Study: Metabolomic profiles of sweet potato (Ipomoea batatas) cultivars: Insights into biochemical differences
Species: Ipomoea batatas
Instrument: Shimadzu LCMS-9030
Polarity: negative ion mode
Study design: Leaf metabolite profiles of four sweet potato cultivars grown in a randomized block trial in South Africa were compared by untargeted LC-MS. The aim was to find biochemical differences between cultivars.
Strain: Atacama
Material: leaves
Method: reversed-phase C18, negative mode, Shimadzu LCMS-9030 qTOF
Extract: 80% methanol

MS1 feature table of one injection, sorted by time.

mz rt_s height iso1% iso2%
333.9630 53 1.5e3 - -
303.0340 53 1.5e3 - -
399.0333 53 9.8e2 - -
379.0345 53 1.1e3 - -
333.9271 54 1.5e3 - -
243.0574 54 1.1e3 - -
545.1226 54 1.0e3 - -
455.1017 54 1.5e3 - -
289.9368 55 1.2e3 - -
347.0981 55 1.5e3 - -
339.0938 55 1.4e3 - -
457.0683 55 1.3e3 - -
301.0933 56 1.7e3 - -
360.1023 56 1.4e3 - -
259.0435 56 1.5e3 - -
193.0559 56 1.1e3 - -
355.1251 57 1.7e3 - -
309.1189 57 1.6e3 - -
193.0303 57 1.3e3 - -
372.1021 57 2.0e3 - -
379.1070 57 1.0e3 - -
127.0034 58 1.7e3 - -
243.0516 58 1.5e3 - -
501.1474 58 2.2e3 31 -
435.1181 58 1.1e3 - -
381.0138 59 3.5e3 - -
430.0929 61 1.1e3 - -
315.0725 61 2.9e3 - -
379.0527 61 1.1e3 - -
430.0929 62 1.1e3 - -
397.0628 62 1.5e3 - -
566.1249 63 2.0e3 - -
345.0835 63 2.0e3 - -
423.0585 63 9.9e2 - -
411.0784 63 1.4e3 - -
311.0777 64 1.8e3 - -
282.0105 64 1.4e3 - -
335.0547 64 1.3e3 - -
300.0211 64 1.9e3 - -
395.0296 65 3.6e3 23 -
164.0718 66 3.0e3 - -
463.1101 66 1.6e3 - -
309.1144 66 1.1e3 - -
371.0624 67 1.4e3 - -
274.9997 67 1.8e3 - -
232.0592 67 1.1e3 - -
112.9853 67 1.1e3 - -
325.1144 68 1.7e3 - -
254.9917 69 1.3e3 - -
342.0913 69 1.1e3 - -
131.0346 72 1.3e3 - -
431.1167 74 1.7e3 - -
504.1449 74 1.3e3 - -
303.0616 75 1.2e3 - -
299.0775 75 4.0e3 - -
431.1199 75 1.7e3 - -
391.0642 76 1.0e3 - -
311.0779 77 1.0e3 - -
370.0865 78 3.5e3 - -
434.1028 78 1.5e3 - -
353.2240 78 1.3e3 - -
477.9569 80 1.1e3 - -
567.0975 80 1.3e3 - -
496.9988 80 1.1e3 - -
178.9735 81 9.9e2 - -
391.0442 82 3.6e3 25 -
353.6364 82 1.2e3 - -
442.9840 82 1.1e3 - -
353.4842 82 1.2e3 - -
353.6017 82 1.2e3 - -
495.9952 83 3.6e3 - -
353.9507 83 1.5e3 - -
315.1088 84 1.4e3 - -
353.5959 84 1.3e3 - -
353.3300 84 1.0e3 - -
465.0667 85 2.9e3 - -
498.0094 85 1.2e3 - -
473.0400 86 3.3e3 - -
411.0468 86 2.0e3 20 -
353.7878 86 1.2e3 - -
279.1086 86 2.0e3 - -
353.4158 87 1.7e3 - -
421.0730 87 3.4e3 - -
329.0881 87 1.2e3 - -
353.6564 87 1.8e3 - -
437.0416 88 2.3e3 - -
353.8340 88 1.2e3 - -
353.6011 88 2.2e3 - -
353.3684 88 1.1e3 - -
746.1473 88 2.4e3 - -
353.0165 88 1.8e3 - -
354.4578 88 1.1e3 - -
354.7200 88 1.0e3 - -
353.9235 88 1.4e3 - -
435.0703 88 1.4e3 - -
354.3020 88 1.4e3 - -
354.2320 88 1.2e3 - -
545.1160 89 1.2e3 - -
762.1047 89 1.3e3 - -
354.5140 89 1.2e3 - -
719.1164 89 2.1e3 47 -
715.1708 89 2.1e3 - -
354.3259 89 1.2e3 - -
356.0982 89 2.9e3 - -
353.4854 90 2.3e3 - -
767.1231 90 1.1e3 - -
179.0348 90 2.3e3 - -
353.3294 90 1.4e3 - -
751.1481 90 2.6e3 - -
353.5541 90 2.2e3 - -
135.0448 90 1.8e3 - -
353.4581 90 1.8e3 - -
353.7212 90 1.9e3 - -
203.0826 90 1.5e3 - -
455.0151 90 1.3e3 - -
353.3059 90 1.2e3 - -
747.1442 90 1.2e3 - -
258.9918 90 1.0e3 - -
452.0611 91 2.2e3 - -
354.3660 91 1.4e3 - -
481.0011 91 1.0e3 - -
354.4103 91 1.6e3 81 -
454.0158 91 2.1e3 - -
354.3896 91 1.4e3 - -
761.1018 92 3.2e3 - -
354.4335 92 1.3e3 - -
354.4837 92 1.1e3 - -
353.4293 92 1.1e3 - -
353.7881 92 1.0e3 - -
763.1062 92 9.7e2 - -
772.0965 92 2.6e3 59 -
452.0059 92 2.5e3 - -
353.4431 92 1.0e3 - -
354.2086 92 1.5e3 - -
763.0897 92 1.2e3 - -
705.1688 93 1.2e3 - -
354.8135 93 1.2e3 - -
354.3448 93 1.2e3 - -
741.0957 93 1.0e3 - -
433.0417 93 1.1e3 - -
351.0731 94 1.7e3 - -
353.0113 94 1.2e3 - -
752.1516 94 1.1e3 - -
422.0750 94 1.0e3 - -
387.0004 94 2.1e3 - -
746.1392 94 1.2e3 - -
443.0577 95 2.2e3 - -
691.1530 96 2.2e3 33 -
353.0490 98 1.0e3 - -
315.0725 98 2.8e3 22 -
353.2231 98 1.0e3 - -
165.0189 99 1.0e3 - -
352.1043 99 9.8e2 - -
197.0454 100 1.0e3 - -
299.0776 101 2.2e3 - -
497.1075 102 1.1e3 - -
383.0626 102 1.3e3 - -
447.1150 104 3.0e3 - -
366.0220 104 1.6e3 - -
353.0496 105 1.3e3 - -
219.0510 105 3.3e3 - -
286.0653 106 1.4e3 - -
299.0990 107 9.8e2 - -
461.1309 107 3.7e3 - -
789.2107 111 1.5e3 - -
238.0721 111 1.0e3 - -
313.0835 113 1.5e3 - -
380.0673 114 2.2e3 - -
377.0862 114 1.1e3 - -
365.0109 114 3.2e3 - -
173.0452 114 3.0e3 - -
369.0361 115 1.7e3 - -
396.0554 116 1.4e3 - -
515.1410 117 1.5e3 - -
504.1444 117 1.4e3 - -
293.1242 118 1.0e3 - -
305.0704 120 1.4e3 - -
344.1002 121 1.8e3 - -
343.1027 122 2.7e3 - -
334.0700 122 1.3e3 - -
531.1236 122 1.2e3 - -
229.1556 122 1.4e3 - -
409.0756 124 1.7e3 - -
531.1327 124 1.1e3 - -
405.0596 124 1.6e3 - -
339.1299 125 2.8e3 - -
407.0597 125 1.3e3 - -
377.0651 126 2.3e3 - -
349.0597 128 1.2e3 - -
135.0447 128 1.4e3 - -
531.1303 128 1.4e3 - -
177.0189 129 1.2e3 - -
340.0758 129 2.1e3 - -
531.1192 129 1.5e3 - -
443.0578 131 1.1e3 - -
452.0057 132 1.3e3 - -
531.1293 132 1.3e3 - -
451.0593 133 1.4e3 - -
411.0468 134 1.2e3 - -
421.0753 135 2.5e3 - -
365.0518 135 1.0e3 - -
727.1952 136 2.6e3 - -
707.1843 136 1.7e3 - -
404.1646 136 1.5e3 - -
745.1602 137 1.0e3 - -
723.1787 138 1.4e3 - -
120.9960 138 2.9e3 - -
332.0590 138 1.5e3 - -
307.0259 139 2.0e3 - -
286.0473 140 9.8e2 - -
208.0542 141 1.1e3 - -
497.0612 141 1.3e3 - -
377.0840 141 1.0e3 - -
391.0649 141 1.9e3 - -
739.1743 141 1.4e3 - -
655.1354 141 1.1e3 - -
467.0552 142 1.3e3 - -
459.0527 142 1.3e3 - -
415.0891 143 1.2e3 - -
137.0239 144 1.3e3 - -
371.0886 144 1.6e3 - -
468.0001 144 1.6e3 - -
153.0189 145 3.6e3 - -
427.0419 145 1.8e3 - -
327.0739 146 1.2e3 - -
367.0649 147 1.6e3 - -
511.1098 149 1.6e3 - -
705.1684 149 1.1e3 - -
389.0882 150 1.5e3 - -
465.1050 150 1.2e3 - -
241.1079 151 1.1e3 - -
327.0790 151 9.8e2 - -
220.0612 152 1.3e3 - -
190.9283 153 1.0e3 - -
207.9311 157 1.2e3 - -
174.9558 157 1.2e3 - -
285.0614 158 1.5e3 - -
145.9304 162 1.0e3 - -
399.0940 162 1.3e3 - -
112.9852 165 1.6e3 - -
411.0912 167 1.5e3 - -
298.8072 168 1.4e3 - -
409.0454 168 1.0e3 - -
485.0921 169 1.4e3 - -
503.1416 170 3.4e3 - -
342.0914 171 3.1e3 - -
315.0093 173 9.8e2 - -
531.1154 174 1.8e3 39 -
447.9660 174 1.4e3 - -
574.0423 174 1.0e3 - -
278.9601 174 1.3e3 - -
483.9583 175 1.6e3 - -
134.0005 175 1.1e3 - -
409.0757 175 2.9e3 21 -
479.9769 175 2.3e3 27 -
308.9930 175 1.3e3 - -
323.9577 175 2.2e3 - -
303.9002 175 1.4e3 - -
305.8972 175 1.0e3 - -
181.0398 176 3.8e3 13 -
401.0351 176 1.1e3 - -
321.9413 176 1.1e3 - -
366.0672 176 2.3e3 - -
480.9606 176 1.7e3 - -
409.9945 176 1.1e3 - -
179.3504 177 1.3e3 - -
353.2216 177 1.1e3 - -
486.9579 177 2.2e3 - -
485.9592 177 1.1e3 - -
134.0369 178 2.1e3 - -
484.9575 178 1.6e3 - -
515.1413 178 2.5e3 - -
661.0114 179 1.1e3 - -
443.0584 179 2.4e3 - -
437.0427 179 1.7e3 - -
353.0356 179 1.4e3 - -
540.1210 179 1.1e3 - -
707.3693 179 1.1e3 68 -
553.1194 180 2.5e3 - -
353.5574 180 1.2e3 - -
717.1666 180 2.1e3 - -
554.1237 180 1.0e3 - -
707.8456 180 9.8e2 - -
541.1172 181 4.1e3 45 -
707.3801 181 1.2e3 - -
752.1516 181 1.1e3 - -
533.1309 181 2.5e3 35 -
695.1842 181 4.1e3 - -
751.1499 181 2.8e3 - -
353.0161 181 2.2e3 - -
707.9135 182 1.2e3 - -
178.9893 182 1.8e3 - -
353.0035 183 2.8e3 - -
353.9230 183 1.2e3 - -
193.0595 183 9.8e2 - -
696.1878 183 1.6e3 - -
708.9614 183 1.0e3 - -
710.0928 184 1.1e3 - -
353.6627 184 1.4e3 - -
178.9844 184 1.2e3 - -
473.0403 184 2.2e3 - -
708.9395 184 1.3e3 - -
353.4428 185 1.1e3 - -
857.2374 186 2.1e3 - -
708.0811 186 1.2e3 - -
354.3448 186 2.0e3 - -
708.3658 186 1.6e3 - -
707.8874 187 1.1e3 - -
389.0648 187 1.4e3 - -
707.7722 187 1.3e3 - -
391.0455 187 1.2e3 - -
707.8329 187 2.2e3 - -
353.5991 187 2.1e3 - -
353.3309 187 2.0e3 - -
353.0053 188 2.7e3 - -
353.3674 188 1.4e3 - -
708.0821 188 1.4e3 - -
354.7492 188 1.0e3 - -
353.5536 188 2.0e3 - -
709.0519 189 2.6e3 - -
178.9947 189 1.4e3 - -
734.1427 189 1.2e3 - -
353.5396 189 1.5e3 - -
193.0567 189 1.2e3 - -
709.0875 189 1.2e3 - -
353.6988 189 2.1e3 - -
707.9746 189 1.6e3 - -
763.1055 189 1.2e3 - -
933.1730 189 1.0e3 - -
353.8982 190 1.1e3 - -
354.8398 190 1.1e3 - -
708.9348 190 1.9e3 - -
746.1414 190 1.8e3 - -
708.1128 190 1.6e3 - -
495.9941 190 1.1e3 - -
325.0932 190 2.1e3 19 -
732.1733 190 2.1e3 - -
353.9229 190 1.8e3 - -
444.0867 190 9.8e2 - -
354.3659 191 1.8e3 - -
922.1819 191 1.5e3 55 -
354.5140 191 1.4e3 - -
354.8667 191 1.4e3 - -
353.6793 191 1.8e3 - -
354.3895 191 1.5e3 46 -
932.6701 191 1.0e3 79 -
353.7212 191 3.0e3 - -
709.1213 191 2.3e3 - -
354.4106 191 2.0e3 - -
707.7096 191 1.3e3 - -
709.5321 191 1.1e3 108 -
711.1948 191 2.9e3 - -
353.3900 191 2.8e3 - -
353.4585 191 2.7e3 - -
453.0608 191 1.3e3 - -
709.7745 191 1.2e3 - -
354.8128 191 1.2e3 - -
708.0203 192 1.7e3 62 -
707.6111 192 1.5e3 - -
354.7199 192 1.4e3 39 -
707.5270 192 1.1e3 - -
707.8222 192 1.1e3 - -
707.7792 192 2.0e3 - -
178.9950 192 1.5e3 - -
710.1379 192 1.3e3 - -
709.6249 192 1.3e3 82 -
709.9958 192 1.1e3 - -
353.4846 192 3.5e3 - -
353.6624 192 1.8e3 - -
710.1238 192 1.6e3 - -
354.6898 192 1.4e3 - -
708.9026 192 2.2e3 40 -
707.7454 192 2.0e3 - -
354.4578 192 1.6e3 - -
921.6801 192 1.3e3 92 -
379.5444 192 1.2e3 - -
706.1731 192 2.3e3 - -
707.9613 192 2.1e3 43 -
707.5690 192 2.0e3 - -
354.4331 192 1.7e3 - -
707.9389 192 1.6e3 - -
708.3951 192 1.5e3 - -
481.0008 192 1.5e3 - -
707.6456 192 1.4e3 69 -
721.1639 192 1.2e3 - -
733.6415 192 1.1e3 - -
709.5891 192 1.1e3 139 -
708.9590 193 2.9e3 37 -
709.0251 193 2.6e3 37 -
708.9916 193 1.9e3 - -
556.5929 193 1.8e3 - -
708.0497 193 1.8e3 - -
353.4152 193 1.6e3 - -
356.0983 193 3.8e3 17 -
353.4300 193 1.6e3 - -
707.8784 193 1.3e3 - -
709.4083 193 1.2e3 - -
758.1005 193 1.1e3 - -
933.1732 193 1.0e3 - -
353.7657 193 2.4e3 - -
